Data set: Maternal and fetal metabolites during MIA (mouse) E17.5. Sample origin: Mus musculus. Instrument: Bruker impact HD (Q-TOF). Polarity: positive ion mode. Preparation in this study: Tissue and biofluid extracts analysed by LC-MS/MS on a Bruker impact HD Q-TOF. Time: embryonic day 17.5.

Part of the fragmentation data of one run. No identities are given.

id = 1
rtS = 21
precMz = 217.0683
84.0828 (4.0%) / 90.0532 (3.6%) / 100.9923 (3.1%) / 128.0450 (3.9%) / 183.0168 (4.1%) /
192.9983 (22.6%) / 195.0149 (3.1%) / 211.0136 (8.0%) / 215.0248 (3.4%) / 217.0694 (100.0%)
END

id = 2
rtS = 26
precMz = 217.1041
84.9584 (2.4%) / 117.8933 (3.3%) / 128.9876 (2.9%) / 174.9868 (9.7%) / 183.0174 (2.6%) /
193.0042 (11.5%) / 195.0183 (3.7%) / 200.0204 (2.6%) / 211.0146 (11.7%) / 217.1043 (100.0%)
END

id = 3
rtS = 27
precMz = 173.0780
84.9616 (13.0%) / 125.9829 (6.8%) / 129.0152 (4.3%) / 131.8961 (7.0%) / 133.0114 (6.6%) /
144.0005 (13.7%) / 145.0027 (6.2%) / 149.9815 (5.5%) / 155.9696 (9.2%) / 173.0776 (100.0%)
END

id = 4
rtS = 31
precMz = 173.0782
84.9575 (13.0%) / 85.9622 (5.2%) / 112.0761 (4.4%) / 115.0145 (4.8%) / 125.9866 (11.2%) /
143.9969 (5.9%) / 149.0008 (5.2%) / 149.9440 (6.2%) / 151.9338 (5.7%) / 173.0779 (100.0%)
END

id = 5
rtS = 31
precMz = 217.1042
102.9472 (6.9%) / 116.9675 (5.3%) / 173.0184 (5.7%) / 174.9694 (10.5%) / 174.9919 (8.3%) /
180.9450 (5.1%) / 185.9317 (5.5%) / 187.0651 (5.3%) / 194.9589 (5.3%) / 217.1041 (100.0%)
END

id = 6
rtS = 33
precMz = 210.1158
86.0948 (40.6%) / 89.0579 (6.3%) / 132.0805 (10.4%) / 132.1016 (100.0%) / 133.9641 (5.2%) /
158.9725 (6.3%) / 162.9750 (10.7%) / 181.0289 (6.8%) / 195.1243 (8.2%) / 210.1138 (7.4%)
END

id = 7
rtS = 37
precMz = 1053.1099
129.0514 (42.7%) / 250.9097 (4.3%) / 677.9598 (5.5%) / 789.9841 (6.5%) / 791.0191 (4.8%) /
860.1704 (4.1%) / 902.7639 (4.2%) / 922.0119 (100.0%) / 923.0222 (21.0%) / 924.0289 (5.5%)
END

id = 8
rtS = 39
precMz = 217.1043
85.0259 (9.2%) / 134.1004 (3.8%) / 144.0403 (5.3%) / 160.0710 (3.6%) / 177.0100 (7.3%) /
183.0185 (3.3%) / 194.9580 (4.8%) / 195.0164 (3.6%) / 202.1202 (4.6%) / 217.1035 (100.0%)
END

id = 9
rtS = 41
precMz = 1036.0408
115.0354 (48.5%) / 154.0251 (8.2%) / 170.9579 (8.9%) / 526.5024 (33.1%) / 532.4980 (10.8%) /
572.5396 (8.5%) / 573.0232 (14.4%) / 577.5298 (9.2%) / 943.9926 (100.0%) / 944.9817 (20.3%)
END

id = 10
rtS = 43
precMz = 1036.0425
115.0368 (44.8%) / 527.0019 (16.4%) / 543.5375 (9.4%) / 572.5388 (15.0%) / 691.3141 (10.5%) /
744.2202 (10.8%) / 847.9185 (9.8%) / 944.0001 (100.0%) / 944.9919 (15.4%) / 945.9952 (15.0%)
END

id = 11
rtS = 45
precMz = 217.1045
100.0715 (2.8%) / 159.0797 (3.0%) / 162.0096 (2.8%) / 173.0767 (3.4%) / 177.0079 (6.2%) /
178.0091 (2.6%) / 196.0240 (2.6%) / 201.1449 (5.2%) / 211.0154 (5.3%) / 217.1047 (100.0%)
END

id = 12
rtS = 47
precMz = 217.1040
85.0283 (3.2%) / 125.9846 (2.4%) / 143.9958 (4.8%) / 144.1162 (4.0%) / 144.9789 (3.1%) /
174.8791 (2.4%) / 176.9486 (2.3%) / 189.9965 (2.4%) / 211.0188 (2.9%) / 217.1040 (100.0%)
END

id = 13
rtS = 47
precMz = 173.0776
84.9598 (12.8%) / 102.9695 (9.7%) / 143.9979 (16.6%) / 149.9415 (13.3%) / 150.9691 (8.4%) /
162.0073 (6.6%) / 173.0775 (100.0%)
END

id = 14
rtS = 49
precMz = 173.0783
84.9600 (12.1%) / 102.9711 (4.8%) / 112.0311 (2.7%) / 125.9872 (6.6%) / 143.9959 (16.3%) /
145.0399 (3.2%) / 149.9389 (5.6%) / 154.9583 (2.9%) / 166.9845 (2.8%) / 173.0784 (100.0%)
END

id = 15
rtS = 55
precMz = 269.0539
130.9980 (17.8%) / 136.0562 (11.3%) / 137.0449 (100.0%) / 167.0233 (27.2%) / 177.0055 (42.3%) /
194.9547 (15.5%) / 195.0196 (30.5%) / 223.0517 (13.6%) / 234.0257 (13.1%) / 241.9673 (13.1%)
END

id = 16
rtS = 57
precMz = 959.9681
129.0511 (8.4%) / 329.1966 (9.9%) / 412.6789 (9.9%) / 430.8978 (6.9%) / 733.7711 (7.8%) /
852.9435 (7.5%) / 872.0416 (7.2%) / 922.0084 (7.2%) / 958.0010 (18.0%) / 959.9637 (100.0%)
END

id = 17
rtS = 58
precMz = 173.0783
84.9585 (48.2%) / 104.0098 (8.1%) / 109.0283 (7.9%) / 110.1012 (6.6%) / 137.9642 (7.9%) /
139.1245 (9.8%) / 143.9980 (10.6%) / 149.0023 (5.9%) / 168.0222 (6.4%) / 173.0796 (100.0%)
END

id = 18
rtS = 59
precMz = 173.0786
84.9605 (10.1%) / 102.9696 (5.0%) / 120.9854 (4.6%) / 125.9850 (6.0%) / 133.9782 (7.0%) /
143.9965 (14.3%) / 148.9748 (6.2%) / 151.9437 (4.7%) / 162.0063 (4.2%) / 173.0772 (100.0%)
END

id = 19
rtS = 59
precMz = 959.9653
161.0181 (9.1%) / 414.7850 (7.1%) / 560.9211 (5.6%) / 614.8206 (5.6%) / 708.0781 (6.6%) /
711.1038 (5.8%) / 874.4638 (6.3%) / 922.0130 (8.8%) / 957.9921 (25.5%) / 959.9641 (100.0%)
END

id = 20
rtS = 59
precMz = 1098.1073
125.0317 (6.4%) / 160.0747 (79.0%) / 161.0800 (15.1%) / 177.1033 (100.0%) / 178.1042 (11.2%) /
179.1116 (6.9%) / 586.4361 (4.4%) / 731.3318 (5.6%) / 923.0155 (4.8%) / 1033.6569 (4.2%)
END

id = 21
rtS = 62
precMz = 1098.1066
160.0753 (100.0%) / 161.0768 (16.5%) / 177.1013 (66.2%) / 178.1041 (9.3%) / 195.0212 (6.5%) /
520.9500 (4.8%) / 922.0232 (6.6%)
END

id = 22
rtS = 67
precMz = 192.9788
84.9581 (12.4%) / 115.0360 (19.4%) / 121.0331 (16.6%) / 133.0893 (14.3%) / 135.0459 (15.2%) /
164.9859 (55.8%) / 179.9729 (13.8%) / 183.0191 (10.6%) / 189.0034 (10.6%) / 192.9791 (100.0%)
END

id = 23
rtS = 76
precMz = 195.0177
90.0547 (56.3%) / 98.9749 (41.8%) / 132.0533 (45.4%) / 133.0860 (100.0%) / 134.9405 (63.6%) /
135.0443 (50.9%) / 165.0699 (49.1%) / 165.9909 (56.3%) / 166.9898 (47.3%) / 167.0222 (61.8%)
END

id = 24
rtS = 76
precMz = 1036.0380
115.0358 (51.1%) / 341.9484 (11.2%) / 526.4631 (10.1%) / 526.5071 (44.9%) / 540.5148 (15.2%) /
783.2148 (10.5%) / 804.9997 (9.4%) / 922.0074 (11.6%) / 943.9886 (100.0%) / 944.9872 (29.0%)
END

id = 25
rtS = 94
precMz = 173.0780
79.0126 (3.8%) / 84.9614 (9.3%) / 93.0198 (4.6%) / 131.9276 (11.0%) / 139.0181 (5.6%) /
143.9951 (6.0%) / 147.8749 (4.2%) / 150.0145 (10.7%) / 155.8837 (3.5%) / 173.0776 (100.0%)
END

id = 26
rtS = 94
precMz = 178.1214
84.9599 (12.1%) / 86.9747 (11.2%) / 101.0024 (12.6%) / 112.1009 (14.1%) / 116.9857 (15.1%) /
119.0506 (44.7%) / 128.9484 (10.7%) / 130.9959 (29.6%) / 134.9563 (11.7%) / 178.1206 (100.0%)
END

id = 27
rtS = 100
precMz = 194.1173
126.0595 (14.5%) / 130.0516 (8.0%) / 135.0439 (15.0%) / 136.0453 (8.5%) / 139.0780 (12.1%) /
156.9616 (6.5%) / 160.9555 (6.8%) / 170.0149 (9.7%) / 170.9767 (19.4%) / 194.1145 (100.0%)
END

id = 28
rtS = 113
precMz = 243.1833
102.0909 (38.3%) / 123.1166 (3.2%) / 137.0115 (4.8%) / 143.1263 (3.8%) / 145.0505 (4.0%) /
163.9791 (3.4%) / 177.8096 (6.4%) / 220.9682 (5.6%) / 237.0523 (3.5%) / 243.1840 (100.0%)
END

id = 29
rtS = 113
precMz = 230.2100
90.0901 (49.3%) / 119.0137 (16.6%) / 130.1243 (13.0%) / 135.9761 (17.0%) / 146.9915 (13.5%) /
179.0688 (22.4%) / 182.9814 (11.2%) / 190.0957 (15.2%) / 198.9712 (16.1%) / 230.2090 (100.0%)
END

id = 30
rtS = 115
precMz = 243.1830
102.0917 (30.0%) / 128.1059 (7.6%) / 161.0518 (7.4%) / 167.0175 (6.8%) / 178.0204 (6.8%) /
190.9622 (9.4%) / 191.9440 (6.5%) / 198.1368 (9.1%) / 218.9822 (6.5%) / 243.1851 (100.0%)
END

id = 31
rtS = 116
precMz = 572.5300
137.0097 (9.3%) / 162.0604 (9.0%) / 242.9371 (13.0%) / 321.9358 (10.9%) / 403.2243 (9.6%) /
499.4572 (9.3%) / 526.5106 (100.0%) / 527.5089 (9.3%) / 529.0039 (9.0%) / 565.9713 (9.3%)
END

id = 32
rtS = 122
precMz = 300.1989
85.0647 (18.6%) / 86.0994 (15.5%) / 143.0958 (26.7%) / 165.0993 (12.4%) / 177.0229 (11.2%) /
243.1431 (11.2%) / 245.1564 (19.4%) / 262.0668 (12.8%) / 264.1536 (15.1%) / 300.1967 (100.0%)
END

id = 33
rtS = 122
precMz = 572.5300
131.0042 (12.3%) / 448.1337 (9.2%) / 462.9341 (7.9%) / 480.4059 (7.7%) / 486.4059 (7.2%) /
498.4893 (13.6%) / 526.5064 (100.0%) / 527.0102 (12.7%) / 527.3792 (9.6%) / 543.5074 (7.9%)
END

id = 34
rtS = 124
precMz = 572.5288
100.9918 (15.5%) / 167.0217 (20.3%) / 168.9655 (12.7%) / 357.8943 (15.5%) / 390.0243 (15.1%) /
501.1464 (15.1%) / 526.5062 (100.0%) / 526.9946 (23.9%) / 540.8543 (16.7%) / 546.4921 (14.7%)
END

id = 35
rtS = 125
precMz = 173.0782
104.0076 (4.0%) / 122.0194 (6.7%) / 127.0046 (3.4%) / 130.0854 (4.5%) / 131.9340 (6.5%) /
132.0049 (5.7%) / 150.0136 (18.1%) / 151.0252 (4.3%) / 155.1075 (4.8%) / 173.0782 (100.0%)
END

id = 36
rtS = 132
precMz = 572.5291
131.0000 (22.2%) / 149.0106 (10.2%) / 395.4857 (10.8%) / 408.9351 (10.5%) / 477.4542 (10.5%) /
526.4423 (15.9%) / 526.5059 (100.0%) / 527.0044 (19.7%) / 540.5015 (12.7%) / 569.3158 (28.2%)
END

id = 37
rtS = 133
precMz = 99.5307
87.0036 (60.7%) / 88.0219 (18.5%) / 92.9445 (10.7%) / 96.0098 (100.0%)
END

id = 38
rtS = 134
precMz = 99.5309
87.0038 (99.2%) / 96.0070 (100.0%)
END

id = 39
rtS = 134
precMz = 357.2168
123.1154 (16.2%) / 143.0943 (25.8%) / 145.0468 (20.3%) / 159.0704 (19.6%) / 185.9306 (15.5%) /
202.1079 (43.2%) / 216.1225 (27.7%) / 250.1540 (21.4%) / 355.2440 (15.9%) / 357.2138 (100.0%)
END

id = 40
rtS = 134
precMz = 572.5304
149.0115 (26.1%) / 168.9832 (10.9%) / 338.3577 (8.9%) / 360.9370 (9.9%) / 389.9443 (10.6%) /
405.9002 (9.9%) / 479.0105 (12.2%) / 526.5109 (100.0%) / 527.0140 (50.8%) / 528.5084 (16.8%)
END

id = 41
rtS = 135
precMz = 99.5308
77.9979 (15.3%) / 87.0044 (76.3%) / 90.9505 (14.9%) / 96.0086 (100.0%)
END

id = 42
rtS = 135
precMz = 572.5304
167.0205 (21.7%) / 247.9309 (13.6%) / 468.9697 (11.9%) / 489.2538 (14.7%) / 497.5629 (10.8%) /
526.5070 (100.0%) / 527.0108 (16.1%) / 536.0024 (10.8%) / 537.0048 (21.7%) / 547.9945 (12.2%)
END

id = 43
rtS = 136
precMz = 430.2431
115.0384 (5.3%) / 123.1158 (14.2%) / 132.1076 (2.5%) / 159.0634 (11.3%) / 176.0889 (3.8%) /
216.1218 (51.7%) / 217.0453 (2.2%) / 217.1244 (4.6%) / 242.1412 (2.3%) / 430.2431 (100.0%)
END

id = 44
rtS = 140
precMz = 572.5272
353.3655 (11.9%) / 356.2993 (10.1%) / 395.4885 (9.9%) / 396.2514 (13.3%) / 418.3365 (10.1%) /
443.4755 (9.9%) / 483.0147 (9.6%) / 526.5038 (100.0%) / 527.0040 (11.6%) / 541.0122 (10.1%)
END

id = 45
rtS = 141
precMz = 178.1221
112.0292 (13.0%) / 112.9907 (17.5%) / 123.1122 (18.5%) / 131.0007 (13.5%) / 132.0793 (14.0%) /
141.0516 (18.0%) / 149.0079 (25.0%) / 158.9606 (15.0%) / 174.9799 (15.0%) / 178.1219 (100.0%)
END

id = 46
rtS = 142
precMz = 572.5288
141.0024 (11.2%) / 311.0961 (12.2%) / 319.7254 (18.5%) / 319.8617 (13.2%) / 365.7035 (11.5%) /
406.8860 (11.2%) / 462.7208 (18.1%) / 526.5032 (100.0%) / 527.5142 (22.3%) / 547.0273 (11.5%)
END

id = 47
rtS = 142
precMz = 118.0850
106.9741 (4.3%) / 107.1402 (4.3%) / 113.9621 (6.2%) / 118.0871 (100.0%)
END

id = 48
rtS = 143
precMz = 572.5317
149.0133 (17.7%) / 187.9998 (13.3%) / 198.9941 (14.0%) / 245.9417 (13.6%) / 251.0603 (14.0%) /
471.9914 (15.9%) / 501.9171 (18.8%) / 526.5081 (100.0%) / 527.0026 (35.1%) / 544.0298 (12.9%)
END

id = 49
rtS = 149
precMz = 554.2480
133.0824 (8.6%) / 228.1385 (7.4%) / 449.8664 (6.2%) / 496.2234 (6.8%) / 518.2247 (11.7%) /
524.2424 (8.6%) / 536.2399 (11.9%) / 537.2305 (11.3%) / 551.2640 (5.9%) / 554.2435 (100.0%)
END

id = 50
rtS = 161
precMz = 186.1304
75.0240 (16.6%) / 121.1000 (11.9%) / 127.0906 (10.6%) / 151.1126 (7.8%) / 157.0208 (7.8%) /
163.1152 (100.0%) / 175.0671 (7.8%) / 177.0332 (15.3%) / 181.1223 (26.9%) / 186.1308 (45.3%)
END

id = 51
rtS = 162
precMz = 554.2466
484.2523 (1.9%) / 500.2185 (5.9%) / 501.2120 (2.7%) / 502.2107 (1.5%) / 518.2221 (8.3%) /
519.2264 (4.1%) / 536.2322 (12.7%) / 537.2398 (3.5%) / 538.2802 (5.9%) / 554.2458 (100.0%)
END

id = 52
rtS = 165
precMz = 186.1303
75.0244 (18.8%) / 85.0996 (12.1%) / 119.9538 (14.6%) / 125.9837 (11.2%) / 145.1045 (44.6%) /
163.1140 (100.0%) / 164.0952 (11.7%) / 164.1240 (30.8%) / 181.1243 (28.3%) / 186.1290 (62.9%)
END

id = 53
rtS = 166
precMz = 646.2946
156.9133 (6.9%) / 500.2146 (7.2%) / 518.2177 (9.6%) / 536.2192 (9.2%) / 537.2536 (7.4%) /
554.2006 (10.4%) / 554.2482 (100.0%) / 555.2396 (16.5%) / 556.2365 (9.1%) / 572.2541 (11.3%)
END

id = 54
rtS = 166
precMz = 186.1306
75.0201 (9.4%) / 93.0348 (8.8%) / 145.1041 (9.4%) / 163.1118 (100.0%) / 163.2125 (10.4%) /
163.9433 (10.4%) / 167.1401 (10.1%) / 181.1261 (22.6%) / 181.9488 (12.6%) / 186.1320 (70.8%)
END

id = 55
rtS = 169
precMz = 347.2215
81.0691 (8.5%) / 121.0649 (18.6%) / 143.0831 (10.7%) / 155.0566 (8.5%) / 159.1183 (7.6%) /
207.1200 (6.3%) / 273.1262 (7.5%) / 293.1814 (10.8%) / 329.2088 (23.4%) / 347.2210 (100.0%)
END

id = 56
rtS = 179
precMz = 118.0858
85.0071 (8.2%) / 98.9853 (6.3%) / 118.0840 (100.0%)
END

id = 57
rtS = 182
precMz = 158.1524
79.0218 (5.1%) / 81.0697 (6.1%) / 97.0083 (10.2%) / 103.0918 (5.4%) / 114.9690 (7.4%) /
126.0440 (6.1%) / 134.9762 (4.6%) / 158.1557 (100.0%)
END

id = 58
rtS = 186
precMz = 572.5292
149.0022 (21.6%) / 443.5039 (16.7%) / 465.2576 (17.6%) / 526.4282 (16.2%) / 526.5064 (100.0%) /
527.0149 (19.8%) / 535.5009 (20.3%) / 536.0421 (18.0%) / 540.5112 (25.2%) / 566.3583 (21.2%)
END

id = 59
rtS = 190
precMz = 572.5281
84.9968 (11.2%) / 229.9201 (11.6%) / 301.0532 (11.2%) / 319.9560 (11.2%) / 332.0016 (12.7%) /
416.2970 (15.9%) / 526.5032 (100.0%) / 526.9993 (23.1%) / 539.3007 (14.7%) / 544.0026 (12.7%)
END

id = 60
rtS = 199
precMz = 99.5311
86.9851 (20.9%) / 87.0034 (100.0%) / 88.0268 (49.2%) / 97.0121 (37.3%)
END
